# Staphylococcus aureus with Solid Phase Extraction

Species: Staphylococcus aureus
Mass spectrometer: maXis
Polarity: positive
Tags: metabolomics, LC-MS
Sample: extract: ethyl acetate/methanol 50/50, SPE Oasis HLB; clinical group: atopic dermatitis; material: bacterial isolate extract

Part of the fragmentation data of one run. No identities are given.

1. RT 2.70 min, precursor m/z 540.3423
Intense: 540.3389 / 427.2538
Moderate: 330.2019 / 438.6663 / 235.1164 / 266.1185 / 424.4811 / 225.0463 / 481.1295 / 218.1266 / 365.2629 / 150.0538 / 184.1557 / 211.1090

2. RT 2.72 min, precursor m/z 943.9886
Intense: 943.9979
Moderate: 358.0713 / 163.0850 / 489.9610 / 372.0539 / 495.1191 / 339.8974 / 871.3458 / 790.9472 / 457.0788 / 902.0274 / 877.2232 / 522.6819 / 339.0620

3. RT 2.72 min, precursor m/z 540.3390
Intense: 540.3386 / 427.2560 / 211.1432 / 183.1444 / 330.2040 / 308.1935
Moderate: 150.9699 / 480.4153 / 197.1274 / 259.9273 / 98.0596 / 104.0549 / 428.1715 / 424.4637

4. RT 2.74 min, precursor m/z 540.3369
Intense: 427.2528 / 211.1395 / 507.4575 / 273.0677 / 308.1955 / 498.4966 / 183.1479 / 175.1161 / 126.0553 / 235.0532 / 481.3088 / 507.9883 / 433.9295 / 249.1376

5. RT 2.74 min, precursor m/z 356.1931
Intense: 122.0708 / 313.2035 / 295.9369 / 196.1173 / 354.2750 / 298.7921 / 145.0799 / 165.1353 / 200.1374 / 271.1005 / 279.0478 / 353.0561
Moderate: 353.7711

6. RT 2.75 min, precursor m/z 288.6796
Intense: 116.0703 / 251.1448 / 223.1474
Moderate: 176.0158 / 252.0927 / 110.0673 / 247.0859 / 206.1202 / 211.1409 / 251.2103 / 155.0729 / 89.0097 / 224.1526 / 117.0794

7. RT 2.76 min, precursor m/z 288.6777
Intense: 116.0703 / 110.0705 / 251.1467
Moderate: 224.1554 / 223.1549 / 138.0647 / 178.1324 / 86.0812 / 113.1197 / 206.1319 / 220.1491 / 179.1378 / 253.1101 / 287.1197

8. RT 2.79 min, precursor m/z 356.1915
Intense: 356.1912
Moderate: 299.1902 / 269.0330 / 185.0165 / 229.1060 / 313.1032 / 164.1099 / 244.1079 / 244.1641

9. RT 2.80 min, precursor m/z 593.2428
Intense: 593.2368
Moderate: 203.1206 / 314.1740 / 160.9863 / 512.7021 / 283.0698 / 537.2368 / 102.0537 / 364.0823 / 270.0665 / 284.0786 / 427.9486 / 572.0552 / 251.1239

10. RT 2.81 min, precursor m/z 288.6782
Intense: 116.0692 / 251.1504 / 110.0689 / 223.1526
Moderate: 86.0926 / 252.1518 / 178.1310 / 117.0737
Faint: 224.1621 / 138.0652 / 211.1346

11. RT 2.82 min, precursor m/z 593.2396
Intense: 593.2421
Moderate: 213.0716 / 224.1582 / 155.0648 / 186.1196 / 317.2254 / 194.1274 / 231.0669 / 360.0969 / 218.1238 / 283.0624 / 556.1890 / 297.0382 / 287.0868

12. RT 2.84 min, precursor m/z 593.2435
Intense: 593.2388
Moderate: 229.1285 / 443.1867 / 217.0721 / 570.9188 / 295.1830 / 318.0529 / 350.1477 / 179.0917 / 590.3285 / 334.0635 / 389.1454 / 319.0959 / 555.2905

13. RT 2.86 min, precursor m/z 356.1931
Intense: 356.1944
Moderate: 354.0792 / 219.1544 / 309.0334 / 317.2232 / 271.1422 / 295.2257 / 238.9774
Faint: 218.1660

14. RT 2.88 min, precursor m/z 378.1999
Intense: 212.1006 / 229.1555 / 376.2242
Moderate: 229.1229 / 300.8285 / 183.1405 / 184.1072 / 196.1378 / 288.1482 / 213.0813 / 90.0579 / 261.1459 / 299.1501 / 258.0994

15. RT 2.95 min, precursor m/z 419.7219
Intense: 230.1144 / 217.1263
Moderate: 252.1351 / 231.1165 / 245.1241 / 159.0919 / 337.2264 / 365.2219 / 400.2110 / 189.1457 / 213.0590 / 229.1571 / 385.2307 / 91.0503

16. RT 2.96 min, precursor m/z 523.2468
Intense: 523.2538 / 261.1255 / 217.1334 / 233.1297 / 312.1910 / 245.1263 / 263.1414
Moderate: 514.2474 / 507.5154 / 408.1839 / 169.1218 / 290.8661 / 234.1463 / 433.9301

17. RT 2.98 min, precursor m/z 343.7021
Intense: 229.1531
Moderate: 214.1287 / 230.1629 / 197.0984 / 278.1523 / 169.1074 / 311.1801 / 217.1285
Faint: 186.1369 / 312.1866 / 310.1956 / 157.1073 / 297.1872 / 112.0818

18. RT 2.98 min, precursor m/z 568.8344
Intense: 230.1116
Moderate: 231.1190 / 226.1174 / 468.2484 / 339.1975
Faint: 213.0865 / 243.1278 / 329.1792 / 228.1765 / 230.0537 / 198.1209 / 353.1799 / 227.1181 / 248.1237

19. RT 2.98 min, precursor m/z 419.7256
Intense: 230.1131
Moderate: 217.1323 / 365.2242 / 245.1240 / 399.1995 / 231.1099 / 213.0800 / 252.1238 / 337.2229 / 240.1688 / 302.1589 / 349.1880 / 155.0786 / 165.0645

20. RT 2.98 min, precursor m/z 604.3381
Intense: 555.3146 / 248.1246 / 556.3188 / 340.1600
Moderate: 453.2471 / 226.1160 / 384.1926 / 147.0750 / 537.3045 / 231.0986 / 454.2491 / 249.1221 / 308.1926 / 211.1407

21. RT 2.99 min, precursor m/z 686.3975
Intense: 686.4044
Moderate: 604.3442 / 189.1243 / 360.1908 / 198.1315 / 683.8553 / 197.1189 / 234.1384 / 301.1413 / 651.3572 / 249.0257 / 329.1742 / 335.1405 / 574.2833

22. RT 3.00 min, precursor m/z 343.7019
Intense: 229.1541 / 197.0966
Moderate: 116.0697 / 230.1539 / 214.1287 / 103.0529 / 164.1051 / 294.1586 / 227.1171 / 247.1162 / 215.1407 / 121.0821 / 235.1120 / 278.1621

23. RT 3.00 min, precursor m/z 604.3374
Intense: 555.3121 / 248.1205 / 340.1604 / 556.3136
Moderate: 226.1196 / 453.2477 / 173.1286 / 147.0739 / 458.2642 / 522.2691 / 249.1226 / 200.1409 / 243.1112 / 312.1824

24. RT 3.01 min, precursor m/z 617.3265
Intense: 617.3251 / 316.1880 / 555.3156 / 211.1437 / 183.1463 / 340.1655 / 201.1213 / 447.2268 / 474.2139
Moderate: 184.1552 / 173.1262 / 256.1473 / 344.1500 / 210.1255

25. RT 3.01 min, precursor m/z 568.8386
Intense: 230.1132 / 226.1111 / 300.1509
Moderate: 200.1410 / 213.0782 / 228.1750 / 147.0790 / 567.3069 / 133.0591 / 436.1747 / 243.1147 / 460.1764 / 429.1548 / 215.1323

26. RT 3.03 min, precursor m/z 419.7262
Intense: 230.1138 / 183.1478 / 213.0811 / 231.1053
Moderate: 201.1199 / 326.2219 / 173.1241 / 285.1684 / 208.0548 / 230.0672 / 338.2238 / 349.1538 / 189.0216 / 302.1434

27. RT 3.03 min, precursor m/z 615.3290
Intense: 173.1268 / 248.1186 / 577.2899
Moderate: 555.3195 / 340.1683 / 150.0573 / 556.3172 / 147.0800 / 133.0320 / 557.3137 / 207.1222 / 174.1203 / 547.3223 / 230.1117

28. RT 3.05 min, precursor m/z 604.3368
Intense: 555.3121 / 556.3125 / 248.1218 / 340.1584
Moderate: 201.1183 / 226.1188 / 183.1532 / 195.1103 / 453.2431 / 147.0756 / 341.1732 / 458.2592 / 557.3173 / 173.1271

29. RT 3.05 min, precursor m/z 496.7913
Intense: 427.2512 / 120.0644 / 312.1735 / 428.2650 / 211.1484 / 121.0625 / 308.1955 / 454.2213
Moderate: 494.2693 / 150.0574 / 155.0826 / 252.0879 / 341.1508 / 427.2015

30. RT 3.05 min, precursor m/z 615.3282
Intense: 577.2965 / 555.3085 / 245.1258 / 273.1326 / 247.1482 / 174.1295 / 544.2689 / 342.6665 / 340.1630 / 270.0997 / 226.1232 / 252.1086 / 430.1885 / 171.1087

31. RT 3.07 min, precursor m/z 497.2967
Intense: 427.2567 / 120.0642 / 428.2711
Moderate: 226.1196 / 156.1675 / 429.2628 / 86.0985 / 234.1513 / 121.0704 / 84.0438 / 167.0642 / 304.2587 / 332.2030 / 169.1371

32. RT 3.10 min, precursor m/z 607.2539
Intense: 607.2548 / 555.3115 / 147.0776 / 556.3080 / 226.1183
Moderate: 340.1597 / 537.2906 / 211.1433 / 130.0489 / 540.2753 / 205.0999 / 248.1172 / 557.2906 / 235.1160

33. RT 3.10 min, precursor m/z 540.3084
Intense: 427.2557 / 340.1619
Moderate: 120.0647 / 428.2495 / 226.1218 / 228.1338 / 173.1290 / 215.1402 / 453.2427 / 323.1704 / 330.1989 / 200.1388 / 510.0047 / 425.2562

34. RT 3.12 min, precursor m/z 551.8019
Intense: 173.1278 / 326.2004 / 201.1265 / 449.2317 / 228.1346 / 229.9227 / 254.1093 / 184.9467 / 200.1431 / 362.1497 / 167.1209 / 326.1637 / 133.9663 / 427.2498

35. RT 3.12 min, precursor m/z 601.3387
Intense: 601.3305 / 300.1929 / 211.1461
Moderate: 173.1264 / 256.1437 / 308.2052 / 248.1117 / 427.1891 / 301.1831 / 409.1085 / 410.2738 / 301.2039 / 284.1133 / 248.0997

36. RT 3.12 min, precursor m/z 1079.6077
Intense: 427.2500 / 1079.6034 / 340.1628 / 653.3644 / 1076.9604 / 943.9885
Moderate: 243.1590 / 297.1908 / 437.2409 / 783.8514 / 226.1294 / 807.0838 / 741.2791 / 519.2932

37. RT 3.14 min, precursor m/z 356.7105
Intense: 229.1542 / 230.1590 / 223.1127
Moderate: 240.1457 / 278.1361 / 202.1113 / 250.1164 / 304.1774 / 320.1652 / 207.1199 / 180.0686 / 120.0820 / 199.0853 / 296.1709

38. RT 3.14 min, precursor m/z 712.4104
Intense: 712.4103
Moderate: 457.7324 / 216.1212 / 292.1777 / 223.1175 / 600.3304 / 196.1233 / 331.1545 / 169.1290 / 181.0871 / 485.2591 / 180.0735 / 276.1775 / 479.2778

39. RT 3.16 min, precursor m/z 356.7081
Intense: 229.1523 / 240.1472 / 181.0987 / 230.1631 / 178.0970
Moderate: 321.1741 / 354.2183 / 179.0860 / 195.9715 / 337.2263 / 256.0135 / 201.1118 / 212.1455 / 216.1175

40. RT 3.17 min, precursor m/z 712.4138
Intense: 712.4091
Moderate: 211.1543 / 230.1117 / 357.1768 / 428.2289 / 300.0960 / 441.1963 / 485.1034 / 318.1740 / 198.1197 / 603.2871 / 335.1758 / 266.1250 / 531.3133

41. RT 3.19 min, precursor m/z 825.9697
Intense: 825.9654
Moderate: 693.9420 / 581.9362 / 377.1342 / 531.3033 / 368.2340 / 515.2895 / 545.2186 / 451.9225 / 166.0225 / 314.0992 / 496.2770 / 313.1509 / 316.0970

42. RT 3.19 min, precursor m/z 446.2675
Intense: 229.1524 / 230.1628 / 326.2022 / 327.2083
Moderate: 220.9314 / 120.0786 / 313.1739 / 340.2000 / 243.1116 / 372.6740 / 111.0694 / 270.1594 / 199.1485 / 294.1691

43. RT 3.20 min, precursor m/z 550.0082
Intense: 115.9602 / 428.2349 / 194.9514 / 321.9352 / 429.1839 / 250.9146 / 500.3299 / 453.9392 / 236.1019 / 233.1319 / 546.9790 / 545.9575 / 252.1373 / 341.9271

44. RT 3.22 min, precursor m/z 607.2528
Intense: 607.2562 / 417.1686
Moderate: 235.0851 / 604.3495 / 304.1123 / 332.1371 / 449.2815 / 305.1292 / 149.0782 / 186.1219 / 262.1407 / 333.0725 / 226.1175 / 229.1221

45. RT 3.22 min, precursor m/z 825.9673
Intense: 825.9618
Moderate: 553.2756 / 693.9651 / 290.1010 / 215.1398 / 576.3080 / 469.9074 / 583.9696 / 176.1138 / 581.9445 / 312.1084 / 181.0289 / 609.2979 / 693.9324

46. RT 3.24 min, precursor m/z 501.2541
Intense: 230.1127 / 173.1255
Moderate: 213.0841 / 201.1250 / 215.1355 / 185.0911 / 231.1123 / 171.1458 / 233.1285 / 337.2202 / 133.0554 / 230.0666 / 265.1252 / 348.1819

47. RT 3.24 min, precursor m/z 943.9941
Intense: 943.9849
Moderate: 901.9982 / 770.8668 / 736.4017 / 464.0930 / 404.0157 / 453.2808 / 686.7726 / 552.2718 / 200.1019 / 530.3281 / 690.3999 / 240.1731 / 343.1443

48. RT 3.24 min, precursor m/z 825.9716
Intense: 825.9633
Moderate: 247.8821 / 469.9338 / 337.9018 / 512.2640 / 262.8875 / 319.9225 / 173.1246 / 268.8878 / 582.9243 / 659.3709 / 340.2253 / 711.9281 / 225.9261

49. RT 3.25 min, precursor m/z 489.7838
Intense: 326.2097 / 229.1537 / 340.1560
Moderate: 230.1575 / 173.1281 / 226.1158 / 243.1136 / 201.1181 / 453.2456 / 327.1927 / 326.1695 / 436.2158 / 341.1652 / 231.1590

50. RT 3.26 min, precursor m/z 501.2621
Intense: 230.1137 / 173.1269 / 326.2079 / 226.1202 / 215.1409 / 497.2493 / 201.1198 / 198.0918 / 348.1740 / 375.1682 / 232.1141 / 340.1659 / 395.2104 / 365.2225

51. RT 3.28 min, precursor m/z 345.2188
Intense: 229.1540 / 251.1471 / 110.0694
Moderate: 223.1592 / 86.0971 / 230.1560 / 252.1514 / 345.2222 / 178.1331 / 162.1071 / 211.1379 / 234.1215 / 116.0675 / 173.1313

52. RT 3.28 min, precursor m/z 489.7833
Intense: 326.2076 / 229.1543
Moderate: 327.2087 / 226.1183 / 340.1571 / 173.1266 / 453.2432 / 198.1200 / 174.1359 / 312.1679 / 227.1215 / 454.2488 / 201.1203 / 195.1137

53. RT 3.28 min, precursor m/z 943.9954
Intense: 942.4922 / 757.9390 / 790.0043 / 297.1989 / 377.1600 / 244.1305 / 327.2105 / 547.1996 / 839.1142 / 575.3530 / 323.1432 / 421.0822 / 676.9789 / 420.1826

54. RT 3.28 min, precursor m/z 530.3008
Intense: 530.3026 / 229.1561 / 120.0884 / 227.1300
Moderate: 215.0547 / 229.1045 / 298.9619 / 349.1325 / 300.1003 / 458.1971
Faint: 328.2838

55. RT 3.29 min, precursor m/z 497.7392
Intense: 116.0714 / 359.1284 / 173.1333 / 245.1102 / 323.1459 / 86.0647 / 132.9910 / 406.9034 / 183.1450 / 310.1736 / 117.0712 / 86.0990 / 132.1040 / 261.1144

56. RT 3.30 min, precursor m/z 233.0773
Intense: 233.0752
Moderate: 161.0914

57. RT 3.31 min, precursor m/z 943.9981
Intense: 944.0032
Moderate: 291.8729 / 357.1274 / 224.0210 / 432.0626 / 230.1176 / 742.0605 / 344.1752 / 327.1525 / 606.2524 / 300.1976 / 331.1022 / 397.1598 / 726.0405

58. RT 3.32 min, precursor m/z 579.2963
Intense: 229.1519
Moderate: 440.2482 / 230.1557 / 534.2131 / 229.1230 / 441.2546 / 183.1510 / 309.1318 / 326.1569 / 437.1638 / 423.2254 / 256.1241 / 264.1329 / 238.1146

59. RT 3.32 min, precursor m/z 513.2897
Intense: 245.1125
Moderate: 171.1488 / 199.1444 / 342.1823 / 217.1344 / 455.2608 / 227.1032 / 195.1102
Faint: 343.1856 / 172.1566 / 267.1214 / 427.2720 / 233.1680 / 261.1561

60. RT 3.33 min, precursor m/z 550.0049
Intense: 230.1121
Moderate: 231.1122 / 337.2253 / 217.1266 / 365.2224 / 235.1380 / 252.1299 / 197.1181 / 245.1304 / 263.1314 / 136.0714 / 507.2590 / 213.0852 / 183.1532

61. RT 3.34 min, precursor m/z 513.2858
Intense: 245.1116
Moderate: 199.1416 / 246.1176 / 455.2682 / 171.1477 / 342.1833 / 486.2569
Faint: 227.0999 / 427.2676 / 247.1155 / 120.0776 / 441.2459 / 195.1086 / 181.0990

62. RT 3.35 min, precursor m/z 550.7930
Intense: 230.1131
Moderate: 235.1439 / 231.1166 / 337.2223 / 365.2112 / 263.1405 / 183.1443 / 217.1319 / 507.2602 / 136.0742 / 245.1269 / 252.1310 / 338.2273
Faint: 116.0681

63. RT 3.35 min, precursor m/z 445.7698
Intense: 185.1265 / 157.1352
Moderate: 129.1007 / 229.1074 / 185.1052 / 158.1226 / 365.2270 / 294.1988 / 267.0999 / 186.1259 / 413.2269 / 86.0920 / 298.1856 / 298.2126

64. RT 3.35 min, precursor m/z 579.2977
Intense: 229.1525
Moderate: 401.1858 / 169.0893 / 229.1108 / 503.2361 / 235.1017 / 430.2132 / 510.2638 / 156.0692 / 278.0826 / 243.1890 / 423.1985 / 384.1772 / 167.0806

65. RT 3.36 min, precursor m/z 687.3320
Intense: 229.1532 / 440.2466
Moderate: 288.1184 / 212.1002 / 534.2206 / 230.1546 / 441.2489 / 619.2763 / 217.0784 / 183.1498 / 314.1445 / 620.2689
Faint: 516.2087 / 385.1722

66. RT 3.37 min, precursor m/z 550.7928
Intense: 230.1133
Moderate: 263.1395 / 217.1312 / 337.2249 / 235.1428 / 231.1127 / 213.0865 / 507.2609 / 365.2148 / 236.1488 / 245.1260 / 116.0701 / 252.1249 / 211.1475

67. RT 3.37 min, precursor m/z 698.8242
Intense: 229.1548 / 288.1194 / 454.1853 / 217.0797 / 189.0884 / 485.2147
Moderate: 239.1325 / 184.1422 / 462.2383 / 524.1955 / 320.1253 / 407.1452 / 627.2319 / 324.1307

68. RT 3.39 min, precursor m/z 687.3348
Intense: 229.1509 / 217.0814 / 440.2551 / 685.3914 / 325.1810
Moderate: 265.1344 / 304.1708 / 288.1131 / 309.1410 / 511.2256 / 230.1079 / 343.1940 / 619.3495 / 504.1199

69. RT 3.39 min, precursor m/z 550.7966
Intense: 230.1143 / 231.1134 / 337.2256
Moderate: 217.1362 / 213.0900 / 365.2158 / 263.1379 / 247.9403 / 133.9740 / 166.0798 / 517.3240 / 330.1531 / 349.9526 / 323.2024

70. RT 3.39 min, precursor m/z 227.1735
Intense: 227.1712
Moderate: 109.0997 / 200.1857 / 182.1579 / 114.0819 / 190.9994
Faint: 86.0972

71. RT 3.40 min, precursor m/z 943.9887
Intense: 943.9868
Moderate: 296.1540 / 803.9227 / 454.9443 / 549.2299 / 576.2341 / 802.8975 / 687.2856 / 611.7294 / 256.1163 / 538.1804 / 715.9559 / 695.0894 / 212.1087

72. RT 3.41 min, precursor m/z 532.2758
Intense: 330.1481 / 443.2310
Moderate: 185.1298 / 302.1541 / 312.1321 / 331.1439 / 160.0460 / 236.0724 / 87.0980 / 376.0695 / 509.2928 / 149.9728 / 368.2482 / 239.0627

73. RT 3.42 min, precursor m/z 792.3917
Intense: 792.3903 / 227.0957 / 790.4084 / 548.2659 / 223.1060
Moderate: 445.2357 / 461.2984 / 326.1679 / 570.3053 / 532.2933 / 199.1075 / 346.1532 / 263.1348 / 245.1192

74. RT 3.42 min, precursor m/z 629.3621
Intense: 629.3708 / 183.1481 / 155.0871 / 284.1304
Moderate: 328.2212 / 231.1698 / 211.1416 / 307.1550 / 371.2094 / 434.2968 / 127.0830 / 240.1107 / 229.0338 / 184.1544

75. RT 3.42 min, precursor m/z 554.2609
Intense: 483.2335 / 236.1388 / 252.0769 / 170.1371 / 274.1566 / 215.1332 / 233.1335 / 511.9923 / 440.2709 / 365.1770 / 370.1259 / 257.0598 / 375.1078 / 232.1054

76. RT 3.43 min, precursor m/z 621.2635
Intense: 331.9538 / 417.1696 / 539.9997 / 248.9048 / 475.9839 / 230.1215 / 558.0327 / 246.9267 / 413.9784 / 274.9416 / 247.9668 / 272.9319 / 289.9365 / 299.1854

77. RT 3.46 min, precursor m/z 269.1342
Intense: 269.1347 / 153.0876
Moderate: 267.1936 / 188.0723 / 209.1088 / 252.0516 / 245.9789

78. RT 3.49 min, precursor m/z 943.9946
Intense: 943.9845
Moderate: 789.9529 / 227.1221 / 534.8017 / 628.2675 / 314.1327 / 315.1010 / 230.1232 / 497.2049 / 289.0696 / 684.3389 / 743.9870 / 415.1159 / 398.0950

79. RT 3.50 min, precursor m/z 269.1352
Intense: 269.1367
Moderate: 97.1017 / 240.8557
Faint: 250.1544

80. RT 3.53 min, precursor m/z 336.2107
Intense: 120.0796 / 199.1406 / 132.1016 / 126.0536 / 171.1490 / 279.1726 / 86.0977 / 245.1299 / 296.1954
Moderate: 314.1892 / 121.0784 / 315.1882 / 167.1241 / 195.1098

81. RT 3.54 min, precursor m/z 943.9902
Intense: 943.9915
Moderate: 213.1221 / 527.2970 / 473.2101 / 326.2036 / 497.1862 / 730.2744 / 474.2074 / 325.1833 / 324.0278 / 677.9710 / 263.1360 / 600.9257 / 399.2207

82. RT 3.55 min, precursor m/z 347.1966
Intense: 171.1480 / 199.1438 / 245.1292 / 150.0596
Moderate: 279.1680 / 343.1779 / 285.1261 / 200.1574 / 138.0543 / 336.1736 / 186.1416 / 170.8571 / 305.9132 / 298.1473

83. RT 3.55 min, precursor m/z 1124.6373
Intense: 1124.6406 / 583.3233 / 926.4873 / 455.2610 / 781.4507 / 342.1780 / 245.1228 / 427.2646 / 584.3204
Moderate: 927.5084 / 555.3250 / 782.4541 / 472.2433 / 456.2803

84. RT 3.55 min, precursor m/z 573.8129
Intense: 171.1492 / 199.1442 / 217.1367 / 199.1080
Moderate: 474.7469 / 143.1582 / 231.0779 / 296.1915 / 382.1831 / 126.0495 / 336.1499 / 378.1232 / 383.2220 / 573.8163

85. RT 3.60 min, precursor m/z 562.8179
Intense: 344.1787 / 245.1199 / 227.1028 / 358.1989 / 137.0042 / 405.7110 / 342.1716 / 195.1165 / 199.1441 / 296.1832 / 172.1531 / 171.1530 / 396.1682 / 299.1058

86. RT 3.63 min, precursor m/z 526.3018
Intense: 526.3015
Moderate: 341.0991 / 189.0843 / 236.0974 / 174.0739 / 181.1209 / 313.1728 / 201.1289 / 264.1148 / 284.1714 / 181.0866 / 215.1395 / 483.2401 / 301.2189

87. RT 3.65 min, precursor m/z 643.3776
Intense: 643.3739 / 211.1397 / 183.1367 / 342.2423 / 314.1423 / 116.0696 / 303.1497 / 620.3042 / 540.8364 / 308.1950 / 355.1262 / 449.2199 / 613.5078
Moderate: 484.2877

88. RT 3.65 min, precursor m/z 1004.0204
Intense: 943.9769 / 944.9919
Moderate: 601.9879 / 253.1628 / 728.3084 / 857.7473 / 344.1588 / 482.2350 / 478.2348 / 595.3422 / 451.1978 / 387.1690 / 744.1216 / 800.8689

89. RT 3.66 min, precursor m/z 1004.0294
Intense: 943.9980
Moderate: 945.0048 / 599.2056 / 444.9990 / 696.7446 / 303.0092 / 816.3546 / 511.5123 / 826.6832 / 327.2140 / 556.2571 / 422.2366 / 516.9044 / 752.9219

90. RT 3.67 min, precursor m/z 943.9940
Intense: 943.9816
Moderate: 918.7287 / 485.0945 / 372.7347 / 249.0839 / 733.8480 / 314.1663 / 101.0828 / 227.1053 / 424.4718 / 922.0449 / 440.2441
Faint: 341.9080 / 876.4188

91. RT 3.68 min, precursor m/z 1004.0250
Intense: 943.9792
Moderate: 386.9944 / 677.9641 / 945.0721 / 340.1601 / 560.3281 / 441.2585 / 257.1250 / 183.1476 / 461.1711 / 944.9608 / 174.0350 / 475.1634 / 504.2615
